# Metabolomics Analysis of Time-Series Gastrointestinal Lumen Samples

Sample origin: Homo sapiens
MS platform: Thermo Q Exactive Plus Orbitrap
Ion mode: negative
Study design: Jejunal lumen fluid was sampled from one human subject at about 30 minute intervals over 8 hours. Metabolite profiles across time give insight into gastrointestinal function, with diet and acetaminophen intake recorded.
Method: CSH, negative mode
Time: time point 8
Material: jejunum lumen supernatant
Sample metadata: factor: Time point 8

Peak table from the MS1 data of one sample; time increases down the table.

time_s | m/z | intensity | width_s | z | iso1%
325 | 577.413 | 1.4e5 | 4 | 1 | 36
325 | 214.080 | 9.3e5 | 2 | - | -
325 | 344.134 | 3.1e5 | 5 | 1 | 13
325 | 212.052 | 2.9e5 | 7 | - | -
325 | 213.089 | 1.5e5 | 6 | - | -
326 | 212.015 | 1.3e6 | 9 | - | -
326 | 213.133 | 1.6e5 | 8 | - | -
326 | 325.183 | 2.4e5 | 9 | - | -
326 | 434.337 | 1.3e5 | 4 | - | -
327 | 212.127 | 8.0e5 | 7 | - | -
327 | 135.034 | 2.6e5 | 5 | - | -
327 | 288.908 | 1.7e5 | 4 | - | -
328 | 286.911 | 3.8e5 | 5 | - | -
328 | 445.220 | 2.4e5 | 3 | - | -
328 | 671.501 | 1.3e5 | 2 | - | -
329 | 1173.758 | 2.2e5 | 3 | 1 | 91
329 | 314.927 | 2.4e5 | 12 | - | -
330 | 127.000 | 9.2e5 | 5 | - | -
330 | 793.577 | 1.5e5 | 3 | - | -
331 | 649.459 | 1.3e6 | 4 | 1 | 39
331 | 533.420 | 1.2e6 | 3 | 1 | 37
331 | 477.360 | 5.7e5 | 3 | 1 | 25
331 | 516.404 | 3.5e5 | 4 | 1 | 42
331 | 449.360 | 2.3e5 | 2 | - | -
332 | 118.349 | 1.0e6 | 3 | - | -
332 | 947.805 | 8.7e5 | 3 | 1 | 90
332 | 659.488 | 7.7e5 | 3 | 1 | 48
332 | 1175.773 | 7.2e5 | 3 | 1 | 92
332 | 536.394 | 5.7e5 | 4 | 1 | 29
332 | 463.375 | 4.9e5 | 3 | 1 | 17
332 | 118.352 | 4.8e5 | 3 | - | -
332 | 855.779 | 4.7e5 | 2 | 1 | 66
332 | 118.600 | 3.2e5 | 3 | - | -
332 | 792.574 | 3.1e5 | 3 | - | -
332 | 304.213 | 2.2e5 | 3 | - | -
332 | 393.295 | 1.7e5 | 6 | - | -
332 | 118.603 | 1.7e5 | 3 | - | -
332 | 214.080 | 9.5e5 | 5 | - | -
333 | 1177.780 | 2.2e5 | 4 | - | -
333 | 212.020 | 1.1e6 | 3 | 1 | 16
333 | 135.034 | 3.1e5 | 14 | - | -
333 | 900.593 | 3.0e5 | 4 | - | -
333 | 695.545 | 2.9e5 | 5 | 1 | 23
333 | 671.501 | 1.9e5 | 4 | - | -
333 | 383.173 | 1.3e5 | 4 | - | -
334 | 212.133 | 1.4e6 | 7 | 1 | 12
334 | 212.093 | 4.3e5 | 19 | - | -
334 | 176.948 | 3.0e5 | 27 | - | -
334 | 163.111 | 2.7e5 | 66 | - | -
334 | 173.956 | 2.4e5 | 9 | - | -
334 | 197.047 | 1.9e5 | 10 | - | -
335 | 210.930 | 3.9e5 | 25 | - | -
335 | 804.574 | 3.9e5 | 4 | 1 | 48
335 | 304.208 | 2.4e5 | 4 | - | -
335 | 439.282 | 2.1e5 | 4 | - | -
335 | 220.019 | 2.1e5 | 3 | - | -
335 | 232.978 | 2.0e5 | 12 | - | -
335 | 886.577 | 1.4e5 | 4 | - | -
335 | 892.617 | 1.2e6 | 4 | - | -
335 | 174.952 | 7.4e5 | 85 | - | -
335 | 368.246 | 4.3e5 | 19 | - | -
335 | 445.220 | 3.7e5 | 10 | - | -
335 | 894.622 | 2.5e5 | 4 | - | -
335 | 262.020 | 2.4e5 | 12 | - | -
335 | 370.243 | 1.9e5 | 5 | - | -
335 | 394.261 | 1.8e5 | 6 | - | -
335 | 409.243 | 1.6e5 | 2 | - | -
335 | 155.945 | 1.6e5 | 18 | - | -
335 | 901.595 | 1.5e5 | 2 | - | -
335 | 484.329 | 1.5e5 | 1 | - | -
336 | 469.264 | 2.5e5 | 9 | - | -
336 | 215.003 | 3.3e5 | 40 | - | -
336 | 236.970 | 1.4e5 | 10 | - | -
337 | 212.015 | 1.1e6 | 4 | - | -
337 | 893.620 | 5.3e5 | 4 | - | -
337 | 156.942 | 2.1e5 | 8 | - | -
337 | 602.503 | 1.9e5 | 3 | - | -
337 | 233.923 | 1.7e5 | 7 | - | -
337 | 297.997 | 1.3e5 | 6 | - | -
338 | 127.000 | 7.7e5 | 3 | - | -
339 | 292.890 | 2.1e5 | 8 | - | -
340 | 212.048 | 1.6e5 | 10 | - | -
340 | 127.000 | 9.1e5 | 3 | - | -
340 | 599.499 | 8.9e5 | 4 | 1 | 40
340 | 582.509 | 6.4e5 | 3 | 1 | 37
340 | 536.503 | 3.4e5 | 3 | 1 | 44
340 | 924.643 | 2.5e5 | 4 | 1 | 47
340 | 447.217 | 1.6e5 | 8 | - | -
341 | 148.112 | 1.5e5 | 20 | - | -
342 | 876.622 | 1.9e5 | 4 | - | -
342 | 213.133 | 1.5e5 | 6 | - | -
343 | 213.019 | 1.5e5 | 10 | - | -
344 | 139.005 | 2.4e5 | 1 | - | -
344 | 671.501 | 2.9e5 | 8 | 1 | 51
345 | 844.606 | 3.6e5 | 4 | 1 | 43
345 | 135.034 | 2.4e5 | 7 | - | -
345 | 525.378 | 2.1e5 | 4 | - | -
345 | 623.487 | 1.8e5 | 6 | - | -
345 | 286.911 | 4.1e5 | 24 | - | -
345 | 288.908 | 2.6e5 | 16 | - | -
345 | 211.226 | 2.5e5 | 7 | - | -
346 | 212.133 | 1.2e6 | 1 | - | -
346 | 695.545 | 1.8e5 | 8 | - | -
346 | 439.282 | 1.6e5 | 4 | - | -
346 | 598.496 | 1.4e5 | 2 | - | -
346 | 696.549 | 1.4e5 | 3 | - | -
346 | 447.217 | 1.3e5 | 4 | - | -
347 | 387.025 | 1.2e5 | 4 | - | -
347 | 234.920 | 2.5e5 | 25 | - | -
347 | 213.089 | 1.7e5 | 4 | - | -
347 | 116.971 | 1.7e5 | 5 | - | -
348 | 212.014 | 1.1e6 | 3 | - | -
348 | 330.999 | 1.2e5 | 7 | - | -
348 | 513.462 | 1.5e5 | 4 | - | -
349 | 344.929 | 1.4e5 | 2 | - | -
350 | 699.519 | 2.6e5 | 8 | - | -
350 | 626.335 | 2.2e5 | 4 | 1 | 59
350 | 304.213 | 1.3e5 | 2 | - | -
350 | 489.418 | 1.2e5 | 2 | - | -
350 | 212.048 | 2.5e5 | 3 | - | -
350 | 623.488 | 1.4e5 | 4 | - | -
350 | 635.488 | 5.7e5 | 4 | 1 | 55
350 | 213.089 | 1.8e5 | 3 | - | -
350 | 269.248 | 1.2e5 | 6 | - | -
351 | 218.005 | 1.2e5 | 4 | - | -
351 | 212.015 | 1.2e6 | 4 | - | -
351 | 628.460 | 2.4e5 | 5 | - | -
351 | 253.216 | 1.7e5 | 5 | - | -
351 | 137.026 | 1.5e5 | 5 | - | -
352 | 396.929 | 1.7e5 | 22 | - | -
352 | 508.348 | 1.5e5 | 4 | - | -
352 | 304.207 | 1.3e5 | 4 | - | -
353 | 220.019 | 1.5e5 | 8 | - | -
353 | 700.523 | 1.4e5 | 3 | - | -
353 | 643.490 | 1.3e5 | 3 | - | -
353 | 135.034 | 2.5e5 | 5 | - | -
353 | 212.099 | 2.2e5 | 10 | - | -
353 | 297.997 | 1.3e5 | 5 | - | -
353 | 397.395 | 5.0e5 | 5 | - | -
353 | 493.372 | 3.1e5 | 4 | - | -
353 | 675.475 | 2.3e5 | 3 | 1 | 27
353 | 525.378 | 2.0e5 | 4 | - | -
353 | 157.085 | 1.3e5 | 3 | - | -
354 | 595.540 | 1.6e5 | 4 | 1 | 34
355 | 477.391 | 4.5e5 | 4 | 1 | 33
355 | 491.376 | 4.2e5 | 4 | - | -
355 | 463.375 | 1.5e5 | 4 | - | -
355 | 453.347 | 1.3e5 | 3 | - | -
355 | 574.496 | 5.1e5 | 4 | 1 | 38
355 | 571.496 | 2.9e5 | 4 | 1 | 36
356 | 212.134 | 5.6e5 | 3 | - | -
356 | 370.243 | 1.8e5 | 4 | - | -
357 | 197.047 | 1.8e5 | 6 | - | -
357 | 127.000 | 1.2e6 | 11 | - | -
357 | 483.326 | 2.0e5 | 11 | - | -
357 | 213.021 | 1.6e5 | 8 | - | -
357 | 215.009 | 1.6e5 | 4 | - | -
357 | 394.262 | 1.5e5 | 3 | - | -
357 | 212.052 | 2.4e5 | 5 | - | -
357 | 439.282 | 2.2e5 | 7 | - | -
357 | 334.105 | 1.3e5 | 2 | - | -
358 | 635.488 | 6.1e5 | 4 | 1 | 48
358 | 678.493 | 3.6e5 | 4 | 1 | 46
358 | 890.637 | 1.9e5 | 2 | - | -
358 | 482.332 | 1.7e5 | 7 | - | -
358 | 718.530 | 1.2e5 | 7 | - | -
358 | 279.232 | 9.5e5 | 4 | 1 | 17
358 | 336.963 | 1.3e5 | 8 | - | -
359 | 445.353 | 1.5e5 | 4 | - | -
359 | 533.405 | 1.3e5 | 6 | - | -
359 | 139.005 | 5.6e5 | 5 | - | -
359 | 705.511 | 1.9e5 | 3 | - | -
360 | 449.311 | 6.8e5 | 8 | 1 | 37
360 | 465.324 | 1.8e5 | 4 | - | -
360 | 383.174 | 2.0e5 | 5 | - | -
361 | 358.150 | 9.6e5 | 8 | 1 | 23
361 | 393.283 | 3.7e5 | 6 | - | -
361 | 434.337 | 2.1e5 | 4 | - | -
361 | 358.945 | 1.6e5 | 7 | - | -
361 | 589.496 | 1.4e6 | 6 | 1 | 20
361 | 212.020 | 1.2e6 | 4 | - | -
361 | 214.080 | 9.6e5 | 3 | 1 | 7
361 | 614.518 | 7.1e5 | 5 | 1 | 12
361 | 593.524 | 6.6e5 | 3 | 1 | 28
361 | 658.504 | 6.5e5 | 5 | 1 | 43
361 | 465.466 | 4.6e5 | 9 | - | -
361 | 152.635 | 3.9e5 | 4 | - | -
361 | 344.134 | 3.3e5 | 8 | - | -
361 | 624.519 | 2.8e5 | 4 | - | -
361 | 316.103 | 2.6e5 | 9 | - | -
361 | 152.639 | 2.3e5 | 4 | - | -
361 | 304.208 | 2.2e5 | 5 | - | -
361 | 256.082 | 2.2e5 | 3 | - | -
361 | 664.512 | 2.0e5 | 4 | - | -
361 | 610.820 | 1.8e5 | 2 | - | -
361 | 486.898 | 1.6e5 | 4 | - | -
361 | 152.886 | 1.6e5 | 3 | - | -
361 | 143.106 | 3.4e5 | 40 | - | -
361 | 230.048 | 2.6e5 | 6 | - | -
361 | 269.088 | 1.8e5 | 3 | - | -
361 | 169.135 | 1.3e5 | 5 | - | -
362 | 135.034 | 2.9e5 | 20 | - | -
362 | 404.895 | 1.4e5 | 9 | - | -
362 | 433.334 | 8.8e5 | 7 | - | -
362 | 293.175 | 8.0e5 | 8 | 1 | 24
362 | 464.329 | 8.0e5 | 7 | - | -
362 | 719.526 | 5.6e5 | 6 | 1 | 49
362 | 168.879 | 4.8e5 | 6 | - | -
362 | 277.216 | 4.7e5 | 4 | - | -
362 | 419.318 | 4.1e5 | 8 | 1 | 41
362 | 298.129 | 3.7e5 | 7 | - | -
362 | 710.502 | 3.7e5 | 5 | 1 | 43
362 | 507.373 | 3.6e5 | 7 | - | -
362 | 393.294 | 3.1e5 | 7 | - | -
362 | 577.413 | 2.7e5 | 5 | - | -
362 | 168.884 | 2.4e5 | 6 | - | -
362 | 169.131 | 2.3e5 | 6 | - | -
362 | 466.470 | 1.8e5 | 5 | - | -
362 | 418.911 | 1.6e5 | 3 | - | -
362 | 146.624 | 1.4e5 | 5 | - | -
363 | 284.267 | 2.4e5 | 6 | - | -
363 | 358.994 | 1.9e5 | 2 | - | -
363 | 276.991 | 1.6e5 | 2 | - | -
363 | 619.460 | 1.4e5 | 4 | - | -
364 | 370.243 | 1.4e5 | 4 | - | -
365 | 482.332 | 1.6e5 | 3 | - | -
366 | 127.000 | 9.8e5 | 4 | - | -
366 | 212.106 | 1.5e5 | 6 | - | -
366 | 137.026 | 1.3e5 | 2 | - | -
367 | 373.009 | 2.2e5 | 5 | - | -
367 | 213.019 | 1.4e5 | 2 | - | -
367 | 501.430 | 3.0e5 | 4 | 1 | 38
367 | 116.971 | 1.8e5 | 10 | - | -
368 | 310.901 | 1.6e5 | 7 | - | -
369 | 725.535 | 4.9e5 | 3 | 1 | 40
369 | 701.490 | 3.5e5 | 3 | 1 | 54
369 | 563.503 | 2.3e5 | 4 | - | -
369 | 711.520 | 1.5e5 | 2 | - | -
369 | 213.089 | 1.8e5 | 4 | - | -
369 | 233.923 | 1.5e5 | 3 | - | -
369 | 920.648 | 1.4e5 | 3 | - | -
369 | 466.470 | 1.2e5 | 1 | - | -
370 | 212.128 | 1.2e6 | 4 | - | -
370 | 663.519 | 9.3e5 | 4 | 1 | 39
370 | 639.475 | 6.2e5 | 4 | 1 | 43
370 | 212.926 | 2.8e5 | 4 | - | -
370 | 649.503 | 2.0e5 | 4 | 1 | 50
371 | 212.015 | 1.2e6 | 2 | - | -
371 | 366.992 | 1.2e5 | 4 | - | -
371 | 613.459 | 1.7e5 | 3 | 1 | 60
371 | 637.503 | 3.1e5 | 3 | - | -
372 | 297.997 | 1.5e5 | 4 | - | -
373 | 292.891 | 1.7e5 | 15 | - | -
373 | 137.026 | 1.4e5 | 4 | - | -
373 | 370.867 | 1.3e5 | 2 | - | -
373 | 286.911 | 3.7e5 | 16 | - | -
373 | 846.621 | 1.3e5 | 3 | - | -
374 | 501.430 | 1.3e5 | 3 | - | -
375 | 127.000 | 1.1e6 | 10 | - | -
375 | 211.226 | 2.5e5 | 8 | - | -
375 | 288.908 | 2.3e5 | 16 | - | -
376 | 212.134 | 9.7e5 | 1 | - | -
376 | 135.034 | 2.6e5 | 5 | - | -
376 | 234.920 | 2.1e5 | 16 | - | -
377 | 198.058 | 2.7e5 | 92 | - | -
377 | 232.978 | 1.9e5 | 7 | - | -
377 | 210.930 | 3.3e5 | 18 | - | -
377 | 262.020 | 2.7e5 | 9 | - | -
377 | 311.168 | 2.6e5 | 8 | - | -
377 | 220.019 | 1.8e5 | 5 | - | -
377 | 508.348 | 1.5e5 | 5 | - | -
377 | 212.103 | 1.3e5 | 6 | - | -
377 | 409.404 | 9.3e5 | 4 | 1 | 29
377 | 481.329 | 8.1e5 | 5 | 1 | 24
377 | 800.541 | 7.7e5 | 4 | 1 | 41
377 | 139.005 | 7.3e5 | 13 | - | -
377 | 215.003 | 3.3e5 | 24 | - | -
377 | 445.220 | 2.9e5 | 16 | 1 | 18
377 | 176.948 | 2.6e5 | 17 | - | -
377 | 439.282 | 2.4e5 | 6 | - | -
377 | 325.183 | 2.2e5 | 8 | - | -
377 | 868.528 | 1.8e5 | 1 | - | -
377 | 786.525 | 1.8e5 | 2 | - | -
377 | 795.593 | 1.7e5 | 2 | - | -
377 | 394.261 | 1.6e5 | 5 | - | -
377 | 215.081 | 1.3e5 | 3 | - | -
378 | 159.974 | 1.9e5 | 12 | - | -
378 | 208.934 | 5.8e5 | 18 | - | -
378 | 611.487 | 3.6e5 | 4 | 1 | 46
379 | 334.105 | 1.4e5 | 7 | - | -
379 | 265.147 | 1.2e5 | 6 | - | -
379 | 212.096 | 2.9e5 | 7 | - | -
379 | 115.919 | 1.5e5 | 5 | - | -
380 | 677.490 | 1.2e6 | 3 | 1 | 39
380 | 116.927 | 1.7e5 | 3 | - | -
381 | 687.519 | 8.5e5 | 4 | 1 | 42
381 | 331.266 | 3.8e5 | 15 | - | -
381 | 135.034 | 2.6e5 | 5 | - | -
381 | 449.311 | 7.1e5 | 9 | - | -
381 | 577.413 | 2.6e5 | 3 | - | -
381 | 601.515 | 1.6e5 | 4 | - | -
381 | 628.546 | 1.5e5 | 3 | - | -
382 | 199.169 | 1.7e5 | 8 | - | -
382 | 173.117 | 1.4e5 | 4 | - | -
382 | 253.216 | 6.4e5 | 5 | 1 | 11
382 | 624.556 | 3.7e5 | 5 | 1 | 43
382 | 545.538 | 3.7e5 | 4 | - | -
382 | 284.267 | 2.0e5 | 4 | - | -
382 | 213.020 | 1.7e5 | 15 | - | -
382 | 403.305 | 1.4e5 | 7 | - | -
382 | 227.201 | 1.3e5 | 7 | - | -
383 | 600.511 | 3.4e5 | 4 | - | -
383 | 696.530 | 2.8e5 | 8 | - | -
383 | 212.099 | 1.8e5 | 14 | - | -
383 | 121.028 | 1.7e5 | 2 | - | -
383 | 426.932 | 1.6e5 | 2 | - | -
383 | 635.508 | 1.6e5 | 6 | - | -
383 | 157.085 | 1.4e5 | 2 | - | -
383 | 486.898 | 1.3e5 | 8 | - | -
383 | 492.361 | 5.4e5 | 9 | - | -
383 | 344.929 | 1.5e5 | 8 | - | -
383 | 269.248 | 1.3e5 | 4 | - | -
383 | 212.044 | 1.3e5 | 4 | - | -
384 | 682.513 | 1.7e5 | 3 | - | -
384 | 213.135 | 1.7e5 | 10 | - | -
384 | 302.088 | 1.6e5 | 3 | - | -
384 | 218.005 | 1.3e5 | 16 | - | -
384 | 214.079 | 1.1e6 | 164 | 1 | 11
384 | 379.267 | 1.4e5 | 7 | - | -
384 | 654.528 | 6.9e5 | 8 | - | -
384 | 695.526 | 5.7e5 | 8 | - | -
384 | 634.503 | 5.5e5 | 7 | - | -
384 | 162.880 | 4.0e5 | 8 | - | -
384 | 162.884 | 2.1e5 | 7 | - | -
384 | 336.963 | 1.8e5 | 8 | - | -
384 | 651.825 | 1.6e5 | 7 | - | -
384 | 163.131 | 1.6e5 | 7 | - | -
384 | 287.993 | 1.5e5 | 3 | - | -
384 | 146.023 | 1.3e5 | 5 | - | -
385 | 304.214 | 2.0e5 | 3 | - | -
385 | 212.126 | 5.4e5 | 3 | - | -
385 | 211.226 | 2.5e5 | 3 | - | -
385 | 226.090 | 1.8e5 | 10 | - | -
385 | 137.026 | 1.7e5 | 4 | - | -
385 | 213.020 | 1.4e5 | 4 | - | -
385 | 240.944 | 1.3e5 | 6 | - | -
385 | 156.979 | 1.3e5 | 12 | - | -
386 | 751.583 | 3.3e5 | 5 | 1 | 57
386 | 336.909 | 1.4e5 | 4 | - | -
386 | 171.138 | 1.8e5 | 12 | - | -
386 | 396.929 | 1.8e5 | 3 | - | -
387 | 681.511 | 3.6e5 | 9 | - | -
387 | 209.066 | 1.5e5 | 3 | - | -
387 | 230.048 | 3.6e5 | 16 | - | -
387 | 450.313 | 2.6e5 | 8 | - | -
387 | 284.267 | 2.1e5 | 4 | - | -
387 | 418.911 | 1.7e5 | 2 | - | -
388 | 507.372 | 4.6e5 | 13 | - | -
388 | 445.353 | 1.9e5 | 2 | - | -
388 | 819.638 | 1.5e5 | 2 | - | -
388 | 305.022 | 3.0e5 | 18 | - | -
388 | 777.591 | 2.3e5 | 1 | - | -
389 | 680.509 | 4.3e5 | 9 | - | -
389 | 143.106 | 3.3e5 | 21 | - | -
389 | 210.058 | 2.7e5 | 4 | - | -
389 | 254.960 | 2.6e5 | 4 | - | -
389 | 256.082 | 2.5e5 | 6 | - | -
389 | 299.005 | 2.4e5 | 6 | - | -
389 | 269.087 | 3.0e5 | 3 | - | -
389 | 316.103 | 4.9e5 | 10 | - | -
389 | 325.183 | 2.7e5 | 4 | - | -
389 | 236.970 | 2.2e5 | 7 | - | -
389 | 169.889 | 1.3e5 | 5 | - | -
390 | 433.334 | 8.5e5 | 14 | - | -
390 | 678.866 | 3.5e5 | 5 | - | -
390 | 662.526 | 3.2e5 | 4 | - | -
390 | 169.634 | 1.1e6 | 5 | - | -
390 | 677.222 | 7.3e5 | 5 | 1 | 51
390 | 666.529 | 5.7e5 | 5 | - | -
390 | 169.639 | 5.6e5 | 5 | - | -
390 | 720.545 | 3.8e5 | 5 | - | -
390 | 165.880 | 3.3e5 | 5 | - | -
390 | 672.705 | 1.9e5 | 3 | - | -
391 | 169.388 | 1.3e6 | 5 | - | -
391 | 464.329 | 8.8e5 | 14 | - | -
391 | 393.283 | 5.0e5 | 6 | - | -
391 | 135.034 | 3.0e5 | 21 | - | -
391 | 163.373 | 1.3e5 | 6 | - | -
391 | 212.058 | 7.2e5 | 174 | - | -
391 | 165.884 | 1.7e5 | 3 | - | -
391 | 358.150 | 1.3e6 | 14 | 1 | 25
391 | 293.175 | 9.3e5 | 14 | 1 | 22
391 | 619.460 | 2.3e5 | 8 | - | -
391 | 391.272 | 1.5e5 | 7 | - | -
391 | 286.111 | 1.2e5 | 14 | - | -
392 | 723.548 | 1.3e5 | 3 | - | -
392 | 298.129 | 4.7e5 | 14 | - | -
392 | 419.318 | 4.4e5 | 15 | - | -
392 | 465.324 | 2.9e5 | 2 | - | -
392 | 383.173 | 2.6e5 | 4 | - | -
